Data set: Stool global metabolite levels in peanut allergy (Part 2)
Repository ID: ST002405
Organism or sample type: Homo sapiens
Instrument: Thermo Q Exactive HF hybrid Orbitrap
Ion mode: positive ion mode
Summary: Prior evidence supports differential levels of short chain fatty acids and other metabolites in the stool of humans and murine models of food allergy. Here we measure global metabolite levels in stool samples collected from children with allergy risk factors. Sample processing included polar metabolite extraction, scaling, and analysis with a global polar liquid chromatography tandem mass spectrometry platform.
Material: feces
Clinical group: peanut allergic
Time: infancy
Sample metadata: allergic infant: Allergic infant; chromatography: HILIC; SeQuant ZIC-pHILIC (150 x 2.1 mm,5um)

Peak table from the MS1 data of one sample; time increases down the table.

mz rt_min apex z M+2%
406.1324 10.08 2.1e5 - -
128.0708 10.08 2.1e5 - -
214.0830 10.11 6.3e5 - -
217.1543 10.11 3.4e5 - -
219.0969 10.11 3.4e5 - -
236.1127 10.11 3.4e5 - -
147.0220 10.11 2.8e5 - -
232.0810 10.11 2.6e5 - -
250.0923 10.11 2.3e5 - -
164.0671 10.11 2.1e5 - -
221.0856 10.11 1.8e5 - -
118.0867 10.14 9.6e5 - -
342.1408 10.14 9.3e5 - -
246.1075 10.14 4.7e5 - -
246.1095 10.14 4.7e5 - -
234.0985 10.14 3.3e5 - -
356.1472 10.14 3.1e5 - -
314.1812 10.14 2.3e5 - -
141.0664 10.14 2.2e5 - -
260.0872 10.14 2.1e5 - -
360.1640 10.14 2.0e5 - -
152.1286 10.14 1.8e5 - -
286.0910 10.14 1.7e5 - -
304.1011 10.14 1.5e5 - -
264.1089 10.17 4.6e5 - -
286.1271 10.17 3.8e5 - -
347.0962 10.17 3.7e5 - -
257.0837 10.17 3.5e5 - -
286.1297 10.17 3.5e5 - -
304.1570 10.17 3.3e5 - -
219.0985 10.17 3.3e5 - -
163.0605 10.17 3.3e5 - -
132.1021 10.17 3.0e5 - -
433.1622 10.17 2.0e5 1 -
261.0962 10.17 1.8e5 - -
158.0928 10.17 1.8e5 - -
117.0550 10.17 1.7e5 - -
274.1748 10.17 1.5e5 - -
314.1440 10.17 1.4e5 - -
231.0972 10.19 7.4e5 - -
203.0529 10.19 5.4e5 - -
139.0184 10.19 4.0e5 - -
264.1068 10.19 3.9e5 - -
217.1555 10.19 3.6e5 - -
216.0860 10.19 3.6e5 - -
314.1837 10.19 3.2e5 - -
198.0974 10.19 2.8e5 - -
206.1021 10.19 2.5e5 - -
123.0408 10.19 1.6e5 - -
272.1143 10.19 1.5e5 - -
286.0935 10.19 1.4e5 - -
204.0339 10.19 1.4e5 - -
171.1496 10.19 1.4e5 - -
388.2062 10.22 8.4e5 1 -
130.1595 10.22 4.9e5 - -
203.0536 10.22 4.3e5 - -
145.0977 10.22 2.5e5 - -
433.1663 10.22 1.5e5 - -
430.1915 10.22 1.5e5 - -
307.1518 10.22 1.5e5 - -
231.0982 10.24 8.5e5 - -
180.0871 10.24 6.4e5 - -
114.0919 10.24 5.1e5 - -
226.0683 10.24 4.6e5 - -
135.1020 10.24 4.2e5 - -
288.1092 10.24 1.7e5 - -
194.1029 10.24 1.6e5 - -
273.1066 10.24 1.6e5 - -
303.0892 10.24 1.5e5 - -
99.0446 10.24 1.5e5 - -
296.1354 10.24 1.5e5 - -
203.1037 10.24 1.5e5 - -
148.0969 10.27 7.2e5 - -
148.0606 10.27 7.0e5 - -
216.0870 10.27 4.5e5 1 -
118.0868 10.27 4.4e5 - -
297.1207 10.27 4.2e5 1 15
356.1434 10.27 2.9e5 - -
186.0767 10.27 2.6e5 - -
132.1024 10.27 2.6e5 - -
288.1065 10.27 2.5e5 - -
307.1481 10.27 2.4e5 - -
84.0451 10.27 2.3e5 - -
258.2165 10.27 2.1e5 - -
245.1137 10.27 2.1e5 - -
309.1199 10.27 2.0e5 - -
143.1183 10.27 1.4e5 - -
163.1081 10.29 9.8e5 - -
124.0397 10.29 9.7e5 - -
388.2093 10.29 7.7e5 1 -
130.1596 10.29 5.8e5 - -
297.1181 10.29 5.8e5 1 11
146.1507 10.29 5.8e5 - -
300.1293 10.29 5.2e5 - -
226.0699 10.29 3.9e5 - -
145.0980 10.29 3.7e5 - -
346.1728 10.29 2.8e5 - -
226.0917 10.29 2.2e5 - -
258.0244 10.29 2.0e5 - -
163.1334 10.29 1.5e5 - -
224.1133 10.32 8.0e5 - -
351.1278 10.32 5.9e5 - -
234.0969 10.32 5.7e5 1 -
218.1030 10.32 4.9e5 - -
326.1431 10.32 4.3e5 1 -
171.1133 10.32 3.2e5 - -
205.0830 10.32 2.2e5 - -
226.0930 10.32 2.1e5 - -
239.1513 10.32 2.0e5 - -
386.1681 10.32 1.8e5 - -
344.1323 10.32 1.4e5 - -
270.0961 10.35 4.2e5 - -
326.1461 10.35 3.8e5 1 -
346.1698 10.35 3.0e5 - -
144.9827 10.35 2.3e5 - -
205.0819 10.35 1.9e5 - -
239.1496 10.35 1.6e5 - -
247.1295 10.37 5.7e5 1 -
270.0983 10.37 3.1e5 1 -
206.0714 10.37 2.3e5 - -
258.1715 10.37 2.2e5 - -
244.0942 10.37 1.9e5 - -
214.0917 10.37 1.7e5 - -
256.0920 10.40 8.2e5 1 -
291.1384 10.40 5.3e5 1 31
165.0763 10.40 4.3e5 - -
90.0400 10.40 3.6e5 - -
90.0708 10.40 2.8e5 - -
147.0657 10.40 2.6e5 - -
296.1113 10.40 2.3e5 - -
252.1268 10.40 1.5e5 - -
248.1138 10.42 5.4e5 - -
291.1360 10.42 4.9e5 1 24
301.1044 10.42 4.8e5 1 -
301.1019 10.42 4.3e5 1 -
491.3826 10.42 4.1e5 - -
262.0931 10.42 3.9e5 1 13
332.0937 10.42 3.8e5 1 -
262.0910 10.42 3.7e5 1 14
234.1346 10.42 3.7e5 - -
292.1015 10.42 3.3e5 - -
296.1144 10.42 3.0e5 - -
228.1088 10.42 2.5e5 - -
210.0976 10.42 1.9e5 - -
282.0655 10.42 1.8e5 - -
247.0937 10.42 1.6e5 - -
90.0710 10.45 6.4e5 - -
262.1275 10.45 5.3e5 1 -
262.1294 10.45 5.2e5 1 -
129.0552 10.45 4.5e5 - -
311.1152 10.45 3.4e5 1 -
465.2247 10.45 2.5e5 1 -
218.1034 10.45 2.2e5 - -
258.1735 10.45 1.8e5 - -
389.2133 10.45 1.6e5 - -
272.1351 10.45 1.6e5 - -
272.1327 10.45 1.4e5 - -
307.1876 10.47 4.4e5 1 -
332.0970 10.47 3.8e5 1 -
465.2292 10.47 3.0e5 1 -
234.1327 10.47 2.9e5 - -
233.1124 10.47 1.7e5 - -
152.1286 10.47 1.5e5 - -
290.1247 10.50 3.8e5 1 -
399.1594 10.50 1.6e5 - -
157.0614 10.50 1.6e5 - -
259.1124 10.52 2.3e5 - -
238.0933 10.52 2.3e5 - -
479.2082 10.52 2.1e5 1 -
190.1082 10.52 1.7e5 - -
399.1628 10.52 1.5e5 - -
352.1603 10.55 9.2e5 1 -
248.1121 10.55 4.5e5 - -
290.1221 10.55 4.4e5 1 -
307.1850 10.55 4.1e5 - -
347.1990 10.55 3.4e5 1 -
312.1272 10.55 2.8e5 1 -
189.0870 10.55 2.7e5 - -
189.0757 10.55 2.7e5 - -
165.0763 10.55 2.3e5 - -
238.0911 10.55 2.2e5 - -
479.2035 10.55 2.1e5 1 -
268.1040 10.55 1.8e5 - -
358.1325 10.55 1.5e5 - -
90.0401 10.57 7.6e5 - -
216.0875 10.57 3.7e5 1 -
91.0526 10.57 3.2e5 - -
189.0879 10.57 2.7e5 - -
233.0644 10.57 2.0e5 - -
130.1597 10.57 1.9e5 - -
210.0982 10.57 1.8e5 - -
156.0426 10.59 4.2e5 - -
90.0714 10.61 5.3e5 - -
491.3870 10.61 3.9e5 1 -
228.1073 10.61 2.8e5 - -
312.1304 10.61 2.3e5 - -
239.1401 10.61 2.0e5 - -
211.0575 10.61 1.9e5 - -
437.1289 10.63 3.6e5 - -
135.1021 10.63 3.3e5 - -
132.1024 10.63 2.7e5 - -
260.1617 10.63 1.8e5 - -
264.0888 10.63 1.5e5 - -
153.0411 10.65 1.0e6 - -
90.0406 10.65 5.2e5 - -
86.0607 10.65 4.9e5 - -
298.1022 10.65 2.1e5 - -
260.1593 10.65 1.9e5 - -
233.0626 10.65 1.6e5 - -
277.1408 10.65 1.4e5 - -
189.0764 10.68 2.6e5 - -
264.0914 10.68 2.0e5 - -
271.1274 10.68 1.4e5 - -
211.0587 10.70 2.1e5 - -
239.1380 10.70 1.8e5 - -
224.1134 10.73 7.3e5 - -
100.0763 10.73 6.5e5 - -
293.1719 10.73 4.1e5 - -
133.0613 10.73 2.6e5 - -
298.1049 10.73 2.1e5 - -
175.1086 10.73 1.8e5 - -
184.0609 10.73 1.5e5 - -
174.0879 10.76 5.8e5 - -
190.0717 10.76 4.5e5 - -
171.1132 10.76 2.8e5 - -
253.1101 10.76 2.6e5 - -
202.1078 10.76 2.6e5 - -
274.1859 10.76 1.9e5 - -
191.1033 10.76 1.9e5 - -
240.1068 10.76 1.6e5 - -
251.1308 10.76 1.6e5 - -
178.0714 10.78 7.0e5 - -
247.1295 10.78 6.1e5 1 -
293.1693 10.78 3.9e5 - -
213.0990 10.78 3.5e5 - -
477.3710 10.78 2.6e5 - -
408.1678 10.78 2.2e5 - -
240.1090 10.78 2.1e5 - -
309.1278 10.78 2.1e5 - -
175.0719 10.78 2.1e5 - -
150.0589 10.78 2.1e5 - -
309.1307 10.78 2.0e5 - -
171.1497 10.78 1.7e5 - -
270.0985 10.78 1.7e5 - -
232.1191 10.78 1.5e5 - -
232.1172 10.78 1.5e5 - -
187.1084 10.78 1.4e5 - -
248.0965 10.78 1.4e5 - -
222.0978 10.81 7.7e5 - -
277.1024 10.81 7.6e5 1 -
150.0766 10.81 6.6e5 - -
236.1122 10.81 3.8e5 1 -
144.9827 10.81 3.7e5 - -
240.0988 10.81 2.8e5 - -
208.0820 10.81 2.7e5 - -
240.0971 10.81 2.7e5 - -
274.1886 10.81 2.2e5 - -
277.1040 10.83 7.2e5 1 -
114.0919 10.83 4.7e5 - -
118.0868 10.83 3.9e5 - -
477.3669 10.83 3.2e5 1 -
236.1136 10.86 5.2e5 1 -
74.0608 10.88 1.0e6 - -
395.1829 10.88 6.2e5 - -
196.0642 10.88 5.1e5 - -
246.1823 10.88 4.4e5 1 -
246.1804 10.88 3.6e5 1 -
206.1030 10.88 2.9e5 - -
202.1082 10.88 2.6e5 - -
120.0894 10.88 1.9e5 - -
152.1286 10.88 1.6e5 - -
375.2215 10.88 1.5e5 - -
308.1328 10.91 6.4e5 1 -
395.1866 10.91 6.0e5 - -
192.0866 10.91 3.4e5 - -
205.0821 10.91 3.2e5 - -
107.0660 10.91 2.0e5 - -
123.0408 10.91 1.7e5 - -
208.0823 10.91 1.6e5 - -
308.1351 10.93 6.2e5 1 -
118.0795 10.96 4.2e5 - -
156.1129 10.96 3.2e5 - -
222.0979 10.96 2.6e5 - -
178.0589 10.96 2.0e5 - -
146.0502 10.96 2.0e5 - -
210.0795 10.96 1.6e5 - -
132.0939 10.96 1.4e5 - -
192.0870 10.99 2.9e5 - -
85.0403 10.99 2.4e5 - -
260.0777 10.99 2.2e5 - -
396.1859 10.99 1.5e5 - -
258.0346 11.01 4.0e5 - -
86.0607 11.01 4.0e5 - -
276.1906 11.01 3.2e5 - -
205.0828 11.01 2.1e5 - -
260.0754 11.01 2.0e5 - -
130.0502 11.01 1.5e5 - -
322.1346 11.01 1.4e5 - -
280.0929 11.04 1.0e6 - -
148.0719 11.04 5.9e5 - -
135.1020 11.04 5.7e5 - -
157.0743 11.04 4.6e5 - -
192.0805 11.04 4.0e5 - -
276.1926 11.04 3.9e5 - -
129.0549 11.04 3.8e5 - -
231.1450 11.04 3.8e5 - -
146.1125 11.04 3.1e5 - -
156.1114 11.04 3.1e5 - -
104.1075 11.04 2.3e5 - -
332.1570 11.04 1.7e5 - -
280.0910 11.06 1.0e6 - -
432.1732 11.06 7.8e5 - -
289.1099 11.06 6.2e5 - -
448.2022 11.06 4.7e5 - -
360.1482 11.06 4.5e5 - -
354.1636 11.06 3.9e5 - -
163.1333 11.06 2.5e5 - -
148.0856 11.06 2.3e5 - -
217.1552 11.06 2.2e5 - -
184.0734 11.06 1.6e5 - -
138.5997 11.06 1.5e5 - -
432.1509 11.06 1.4e5 - -
146.0491 11.09 4.2e5 - -
164.0673 11.09 2.5e5 - -
236.1845 11.09 2.3e5 - -
131.7167 11.09 2.2e5 - -
278.1220 11.09 2.0e5 - -
172.0721 11.09 1.8e5 - -
203.1396 11.11 5.5e5 - -
448.2071 11.11 4.5e5 - -
139.0181 11.11 4.4e5 - -
278.0874 11.11 4.3e5 - -
354.1599 11.11 4.3e5 - -
231.1460 11.11 4.2e5 - -
125.0765 11.11 3.8e5 - -
114.0666 11.11 2.2e5 - -
231.0984 11.11 1.8e5 - -
178.0590 11.11 1.8e5 - -
129.0551 11.13 5.8e5 - -
258.1864 11.13 4.0e5 - -
146.1133 11.13 3.9e5 - -
360.1518 11.13 3.4e5 - -
72.0816 11.13 3.4e5 - -
169.0976 11.13 2.8e5 - -
261.1085 11.13 1.7e5 - -
128.0710 11.16 1.0e6 - -
131.0819 11.16 5.2e5 - -
111.0445 11.16 3.6e5 - -
110.0606 11.16 3.5e5 - -
365.1052 11.16 3.2e5 - -
263.1809 11.16 3.1e5 - -
393.1516 11.16 3.0e5 - -
270.1166 11.16 2.9e5 - -
278.1243 11.16 2.9e5 - -
265.0620 11.16 2.9e5 - -
286.1010 11.16 2.6e5 - -
300.3447 11.16 2.6e5 - -
158.1178 11.16 1.8e5 - -
247.0918 11.16 1.7e5 - -
146.9807 11.16 1.7e5 - -
259.0928 11.18 1.0e6 - -
295.1146 11.18 7.0e5 - -
90.0400 11.18 6.5e5 - -
393.1485 11.18 3.9e5 - -
461.1973 11.18 2.9e5 - -
213.0985 11.18 2.9e5 - -
111.0447 11.18 2.7e5 - -
73.0290 11.18 2.5e5 - -
270.1085 11.18 2.1e5 - -
217.1915 11.18 2.1e5 - -
290.1145 11.18 1.9e5 - -
130.0632 11.18 1.8e5 - -
81.0342 11.18 1.6e5 - -
263.1020 11.21 4.5e5 - -
461.1929 11.21 4.2e5 - -
263.9647 11.21 3.1e5 - -
464.1853 11.21 2.5e5 - -
332.5611 11.21 2.5e5 - -
146.0502 11.21 2.5e5 - -
132.1014 11.21 2.2e5 - -
123.0408 11.21 2.1e5 - -
520.2027 11.21 2.0e5 - -
152.1283 11.21 2.0e5 - -
129.0403 11.21 1.9e5 - -
216.5886 11.21 1.7e5 - -
348.1401 11.21 1.7e5 - -
74.0972 11.21 1.6e5 - -
270.0637 11.21 1.6e5 - -
134.0814 11.23 1.0e6 - -
295.1125 11.23 8.3e5 - -
90.0709 11.23 7.0e5 - -
110.0718 11.23 4.1e5 - -
89.1080 11.23 3.7e5 - -
406.2165 11.23 2.7e5 - -
91.0526 11.23 2.7e5 - -
264.2753 11.23 2.1e5 - -
83.0498 11.23 2.0e5 - -
322.1509 11.23 1.8e5 - -
306.1200 11.23 1.8e5 - -
203.1025 11.23 1.8e5 - -
